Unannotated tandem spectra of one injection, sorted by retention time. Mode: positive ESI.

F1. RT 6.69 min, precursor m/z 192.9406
56.963[1174]
84.961[9999]
98.973[1116]
98.983[1128]
103.016[1466]
114.990[1578]
118.909[1271]
120.911[1027]
128.967[2235]
131.007[2082]
132.990[1105]
142.948[942]
148.964[2093]
176.141[859]

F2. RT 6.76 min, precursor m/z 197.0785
68.981[2264]
84.961[9999]
87.016[2489]
88.952[3286]
132.903[3674]
136.934[2103]
146.958[7260]
147.041[3332]
148.965[2409]
150.951[3728]
164.961[2346]
165.035[2286]
178.977[2436]
197.077[6303]

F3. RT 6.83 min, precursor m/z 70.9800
70.960[563]
70.981[2854]
71.049[9999]
71.092[86]

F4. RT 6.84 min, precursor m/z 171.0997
67.055[920]
84.960[2539]
107.971[1350]
116.931[835]
121.005[4814]
122.969[9999]
126.943[787]
133.022[1390]
134.977[1181]
135.047[1881]
137.097[808]
138.965[1322]
140.918[823]
152.979[4980]

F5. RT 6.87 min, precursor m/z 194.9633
64.975[858]
84.958[541]
116.985[752]
130.966[510]
135.042[969]
148.932[524]
148.956[2383]
149.002[1340]
162.952[619]
162.993[5019]
176.942[870]
177.013[1444]
178.036[376]
194.962[9999]

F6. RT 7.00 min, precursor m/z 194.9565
86.955[3819]
116.986[4967]
130.965[9050]
148.956[4554]
148.972[3897]
150.986[5535]
162.948[5654]
162.991[9074]
163.014[3451]
169.927[9999]
176.930[6881]
176.956[5883]
176.991[5834]
177.030[5020]

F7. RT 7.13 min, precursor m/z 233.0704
70.979[9530]
100.971[2993]
113.009[2215]
129.022[9999]
136.931[3972]
140.911[2053]
153.090[2234]
159.919[3369]
162.931[3230]
170.931[3391]
182.969[3300]
187.067[7470]
214.940[2968]
233.069[4387]

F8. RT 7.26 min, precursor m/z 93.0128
54.083[80]
60.950[377]
68.981[81]
69.982[383]
75.002[1009]
76.970[400]
84.958[724]
93.013[9999]

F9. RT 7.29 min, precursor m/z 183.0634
64.953[344]
125.940[311]
132.958[330]
144.974[417]
149.963[559]
150.948[358]
150.992[763]
154.958[605]
155.105[720]
157.932[367]
164.932[429]
165.047[1125]
165.085[720]
183.064[9999]

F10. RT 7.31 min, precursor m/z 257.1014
107.082[923]
160.939[1634]
188.908[1053]
192.932[1498]
192.966[1258]
195.863[2025]
207.970[1758]
220.917[2069]
224.920[1103]
238.880[1148]
239.014[1277]
239.079[817]
251.150[1111]
257.100[9999]

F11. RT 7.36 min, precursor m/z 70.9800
70.980[1080]
71.049[9999]
71.092[149]

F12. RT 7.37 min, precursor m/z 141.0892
64.933[1085]
76.997[1081]
79.013[9999]
89.017[1944]
91.054[2430]
96.078[968]
96.928[5000]
107.009[2262]
108.928[2927]
109.006[1665]
109.024[5571]
109.977[1155]
136.934[1332]
141.089[1495]

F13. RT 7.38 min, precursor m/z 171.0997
84.959[3859]
85.065[1682]
106.963[2324]
120.953[6279]
121.005[7504]
122.969[9999]
123.023[2049]
135.021[3413]
138.967[4304]
140.920[1859]
152.950[2367]
152.978[7055]
152.991[3855]
162.936[2070]

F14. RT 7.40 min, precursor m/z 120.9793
59.005[230]
61.039[923]
70.980[493]
84.961[2293]
88.953[9999]
90.992[268]
91.034[1169]
93.013[1872]
102.971[2424]
103.005[1670]
103.037[171]
104.934[660]
118.952[226]
120.978[1566]

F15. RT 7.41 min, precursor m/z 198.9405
84.961[9999]
100.951[715]
120.953[1708]
124.994[959]
135.020[775]
138.993[1029]
148.956[626]
150.962[2413]
151.020[492]
166.944[1433]
176.906[572]
180.974[754]
184.908[835]
198.937[1407]

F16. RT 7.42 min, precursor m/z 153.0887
73.936[447]
88.953[1932]
105.958[843]
109.025[389]
116.983[347]
120.979[5873]
121.010[1272]
121.075[357]
122.968[1711]
134.939[281]
135.023[2622]
135.072[302]
143.955[247]
153.089[9999]

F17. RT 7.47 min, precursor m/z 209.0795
84.959[6401]
108.936[3610]
119.007[1697]
133.006[2929]
147.022[1907]
149.003[2253]
161.047[2270]
163.019[2121]
171.908[2352]
172.956[3103]
176.961[9999]
187.881[2273]
190.945[4719]
209.081[2464]

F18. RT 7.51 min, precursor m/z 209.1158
84.960[9999]
131.009[2312]
132.974[2717]
134.922[2802]
151.940[3960]
172.917[2851]
172.955[2364]
173.961[2095]
176.958[1623]
177.031[3442]
190.856[3044]
190.966[5810]
191.053[4240]
191.995[1537]

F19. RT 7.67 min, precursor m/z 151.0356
81.072[997]
84.960[4965]
86.957[2580]
87.013[883]
88.997[3322]
95.011[1542]
101.007[923]
103.014[9999]
118.923[2304]
118.962[1100]
118.985[1374]
119.008[1650]
133.025[4890]
139.988[898]

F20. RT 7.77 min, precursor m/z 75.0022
56.969[280]
58.971[3722]
59.011[200]
65.975[1020]
69.972[1080]
75.002[9999]

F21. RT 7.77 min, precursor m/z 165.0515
56.942[9926]
68.983[2135]
84.960[4013]
86.022[2129]
86.953[5371]
88.968[9999]
100.933[7201]
102.971[2412]
103.014[4296]
110.959[1916]
117.030[3310]
119.011[1833]
132.902[1578]
133.027[4328]

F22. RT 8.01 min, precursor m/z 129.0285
55.003[1905]
56.941[2339]
68.983[8061]
81.949[605]
83.010[2768]
84.956[1363]
85.015[857]
85.024[838]
97.004[9999]
102.971[1079]
109.026[1371]
110.957[722]
120.929[565]
123.014[997]

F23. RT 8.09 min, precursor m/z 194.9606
84.960[1147]
85.945[586]
116.986[1741]
130.964[3999]
147.019[311]
148.958[2114]
149.096[629]
154.918[1681]
162.992[4565]
163.023[914]
176.953[1534]
177.034[3540]
177.082[567]
194.962[9999]

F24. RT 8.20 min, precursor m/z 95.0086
62.981[248]
64.999[742]
75.001[718]
75.033[51]
76.997[1952]
80.972[380]
92.994[2981]
93.035[62]
95.009[9999]

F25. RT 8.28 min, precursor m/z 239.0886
84.961[4350]
146.960[3432]
162.945[3545]
162.971[6513]
164.897[5112]
174.952[9999]
176.930[3642]
177.916[3278]
188.908[3432]
189.929[5849]
189.943[4406]
192.962[4357]
220.963[3318]
239.089[9154]

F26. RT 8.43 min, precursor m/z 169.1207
58.958[4174]
72.936[4587]
84.959[7909]
90.948[7035]
100.952[3344]
103.014[8271]
106.999[4126]
118.921[4311]
119.010[6152]
123.082[4567]
132.906[3293]
133.021[6908]
136.930[3254]
169.118[9999]

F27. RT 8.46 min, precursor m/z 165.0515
56.942[6601]
68.983[1484]
84.959[1900]
86.954[5283]
88.968[8295]
100.932[9999]
101.008[2269]
103.014[4401]
116.995[1960]
117.031[4880]
130.945[1784]
132.903[2629]
133.023[2246]
147.006[2178]

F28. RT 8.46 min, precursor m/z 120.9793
61.040[583]
62.981[353]
70.978[859]
75.001[405]
84.960[2807]
88.954[9999]
90.946[221]
91.032[451]
92.982[478]
93.012[3303]
102.972[2534]
103.006[1933]
103.038[278]
120.979[3235]

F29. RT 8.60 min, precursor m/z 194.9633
84.960[9999]
105.033[303]
107.084[329]
117.011[316]
119.008[454]
130.949[1158]
147.021[1907]
147.062[524]
148.961[1420]
162.877[430]
162.907[308]
163.015[610]
176.954[1044]
177.031[875]

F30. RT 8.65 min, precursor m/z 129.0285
55.003[989]
55.055[754]
56.943[3794]
68.982[2546]
70.987[603]
72.937[3874]
76.998[2695]
79.015[3078]
82.960[1021]
83.011[2171]
84.960[5292]
97.004[9999]
116.931[588]
125.966[746]

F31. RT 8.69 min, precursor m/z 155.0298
62.982[1014]
64.998[471]
69.067[420]
75.003[887]
76.998[1067]
90.903[1481]
92.993[757]
95.008[9999]
102.996[450]
106.953[1792]
115.054[582]
123.006[2044]
124.965[1373]
137.090[494]

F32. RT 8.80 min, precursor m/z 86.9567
56.010[3217]
56.942[2722]
58.953[4157]
68.981[683]
69.934[2612]
84.956[1915]
86.955[9999]

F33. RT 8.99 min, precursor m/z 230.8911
134.986[383]
156.899[419]
198.907[1078]
198.939[9999]
198.986[1728]
203.034[325]
207.936[828]
212.930[336]
212.996[1141]
213.043[871]
213.064[1699]
216.945[357]
221.948[1003]
230.890[6459]

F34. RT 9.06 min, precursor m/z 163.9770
55.934[5424]
56.966[1716]
84.960[5727]
85.946[2467]
87.962[2849]
88.952[2220]
97.959[3999]
101.938[9999]
102.017[4213]
115.998[1406]
116.929[1816]
117.033[1688]
135.034[1438]
146.047[1698]

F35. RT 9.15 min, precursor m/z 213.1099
84.960[9999]
119.006[1319]
131.086[1109]
134.947[1315]
139.910[1538]
141.918[1667]
144.938[1338]
144.962[1380]
147.020[1669]
150.961[1816]
163.015[4494]
185.910[2881]
188.909[2058]
194.933[1783]

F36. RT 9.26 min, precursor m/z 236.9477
84.961[2098]
84.977[694]
113.075[2497]
167.942[227]
170.087[1294]
170.136[75]
173.063[393]
186.987[545]
204.886[2707]
204.960[1430]
218.942[1156]
228.889[2629]
228.972[88]
236.949[9999]

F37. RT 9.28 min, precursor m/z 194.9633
84.959[1038]
96.993[1383]
116.946[1062]
116.984[3535]
130.964[2669]
134.944[1244]
148.960[1974]
162.915[1854]
162.938[2739]
162.991[5855]
176.956[2899]
177.031[2269]
177.144[1375]
194.962[9999]

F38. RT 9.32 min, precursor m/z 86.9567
56.940[1431]
69.069[353]
71.016[1665]
78.000[406]
84.959[743]
86.960[9999]

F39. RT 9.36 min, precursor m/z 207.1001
84.961[9999]
98.988[2790]
128.968[1935]
132.885[2590]
138.936[4372]
142.984[2683]
146.029[2531]
146.920[4211]
148.072[2178]
156.972[2998]
156.998[2477]
160.989[3413]
164.957[2656]
174.997[3335]

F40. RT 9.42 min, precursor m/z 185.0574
90.992[1387]
103.131[1644]
106.975[1175]
118.971[1766]
120.954[1451]
120.963[1332]
122.969[5161]
124.972[1799]
135.021[5512]
136.984[9999]
152.958[1237]
152.978[3481]
154.979[1623]
166.997[2490]

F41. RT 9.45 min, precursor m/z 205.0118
61.038[376]
91.054[771]
136.919[592]
142.981[267]
144.992[903]
145.122[727]
154.975[2356]
159.039[440]
172.937[1031]
172.986[5151]
176.930[438]
187.003[9999]
188.932[413]
205.009[5590]

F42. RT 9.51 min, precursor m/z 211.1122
84.959[3747]
106.039[4348]
147.011[2990]
160.975[4870]
160.993[6533]
162.957[3569]
170.930[1247]
178.959[3977]
180.990[4453]
192.936[4487]
192.962[3117]
192.990[3896]
201.140[2053]
211.110[9999]

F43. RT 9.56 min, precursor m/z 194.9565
84.960[4336]
114.997[845]
130.964[914]
159.112[1023]
160.929[932]
162.912[1271]
162.933[1145]
162.992[9999]
164.965[749]
169.919[1110]
177.002[1376]
177.030[2356]
177.953[1400]
178.933[826]

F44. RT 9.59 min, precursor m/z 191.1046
56.963[1094]
84.960[9999]
93.070[1554]
96.992[1899]
100.954[2344]
112.985[1198]
124.961[1214]
127.941[1168]
127.954[1195]
128.943[3513]
144.935[1741]
145.017[1062]
148.110[1394]
172.930[1827]

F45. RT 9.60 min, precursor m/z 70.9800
70.982[2541]
71.049[9999]

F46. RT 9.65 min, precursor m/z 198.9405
84.960[9999]
116.931[1394]
124.939[2341]
134.944[1488]
134.993[1176]
135.021[2340]
135.041[1032]
136.930[1374]
137.038[1214]
150.907[1712]
150.964[3813]
166.942[1737]
166.994[1810]
180.921[1174]

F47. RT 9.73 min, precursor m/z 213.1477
83.021[1820]
83.085[2412]
84.958[9115]
119.925[2302]
133.027[3176]
133.915[3271]
134.942[5561]
151.922[4311]
162.987[2237]
163.016[2800]
163.966[4309]
177.031[3520]
194.908[2961]
213.147[9999]

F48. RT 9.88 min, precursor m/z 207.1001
56.965[1446]
84.960[9999]
93.029[3737]
105.069[1640]
118.966[4802]
118.980[5859]
134.938[4504]
148.016[5576]
150.916[3493]
156.979[857]
159.902[1080]
174.938[1363]
178.934[2378]
186.944[4294]

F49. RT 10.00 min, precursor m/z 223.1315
120.052[2651]
127.003[6806]
128.003[2110]
146.925[9999]
147.009[2165]
160.038[3054]
172.932[6386]
172.958[3464]
175.953[3025]
190.941[3344]
191.106[2876]
204.900[2597]
204.920[2505]
211.958[2298]

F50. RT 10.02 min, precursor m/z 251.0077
98.949[693]
146.060[795]
166.953[848]
188.972[4326]
200.962[898]
200.984[689]
201.032[1158]
205.003[9999]
205.998[819]
206.984[2278]
214.941[724]
214.974[829]
218.936[1269]
232.955[1135]

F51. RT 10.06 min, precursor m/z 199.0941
75.009[1878]
84.960[9999]
88.953[1072]
124.943[904]
125.940[1387]
134.944[1593]
135.018[1490]
136.984[927]
150.962[1492]
153.025[923]
166.957[2802]
168.985[931]
180.975[997]
199.092[1787]

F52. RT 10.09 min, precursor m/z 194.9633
84.960[9999]
104.991[622]
117.017[630]
118.947[1927]
130.948[1794]
133.052[3174]
139.005[601]
147.021[1949]
149.024[1009]
150.969[629]
162.932[798]
163.061[3523]
177.037[1498]
177.051[1277]

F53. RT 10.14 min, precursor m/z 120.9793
60.986[521]
61.039[804]
70.985[475]
80.987[502]
84.960[1070]
86.954[380]
88.953[9999]
89.942[323]
90.996[585]
93.014[473]
102.974[1224]
103.036[1070]
111.981[868]
120.979[3891]

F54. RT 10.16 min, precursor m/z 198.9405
57.068[1218]
84.959[9999]
109.024[1705]
122.931[1479]
124.942[5576]
127.111[1725]
134.892[1606]
134.942[1467]
134.969[1295]
136.987[4726]
145.007[1316]
148.948[1791]
148.968[1409]
194.931[1446]

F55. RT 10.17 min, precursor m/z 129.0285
56.942[1086]
58.027[671]
68.982[3940]
69.076[591]
70.961[608]
76.997[1639]
81.964[707]
83.008[2412]
84.961[1052]
85.026[1739]
89.021[573]
97.004[9999]
100.932[644]
109.025[1788]

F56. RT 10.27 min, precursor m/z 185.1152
56.965[1316]
84.960[4565]
104.959[2195]
105.007[864]
106.973[3891]
120.921[859]
122.970[3676]
134.977[2761]
135.019[3281]
136.918[3601]
136.985[9999]
152.981[8451]
166.994[5302]
185.116[2337]

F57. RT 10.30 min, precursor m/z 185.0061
56.964[1479]
102.942[2092]
105.008[1554]
106.973[1588]
110.957[1129]
122.969[5058]
134.980[1115]
135.021[853]
136.985[9999]
148.956[3281]
152.979[4074]
153.034[1456]
154.948[1001]
166.999[1277]

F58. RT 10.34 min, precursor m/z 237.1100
84.958[9999]
89.058[2922]
128.965[2676]
140.987[2196]
142.981[2142]
159.939[2005]
172.935[2868]
174.984[2270]
189.917[2036]
192.940[3376]
197.933[4465]
204.892[2291]
204.931[2079]
218.936[7377]

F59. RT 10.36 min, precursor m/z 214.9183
84.959[141]
85.112[74]
97.061[208]
136.933[958]
150.984[698]
170.924[388]
182.938[738]
182.972[955]
184.951[414]
196.983[429]
198.943[709]
214.920[9999]

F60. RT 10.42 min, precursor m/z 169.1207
84.959[1564]
88.998[2462]
90.950[3735]
91.956[3244]
103.014[1824]
104.928[2456]
106.944[1650]
118.922[5678]
119.009[9999]
133.960[2181]
136.931[4860]
138.971[2370]
151.017[3423]
151.035[1955]

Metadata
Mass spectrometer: 6545 Q-TOF LC/MS
Sample: run type: blank
Project: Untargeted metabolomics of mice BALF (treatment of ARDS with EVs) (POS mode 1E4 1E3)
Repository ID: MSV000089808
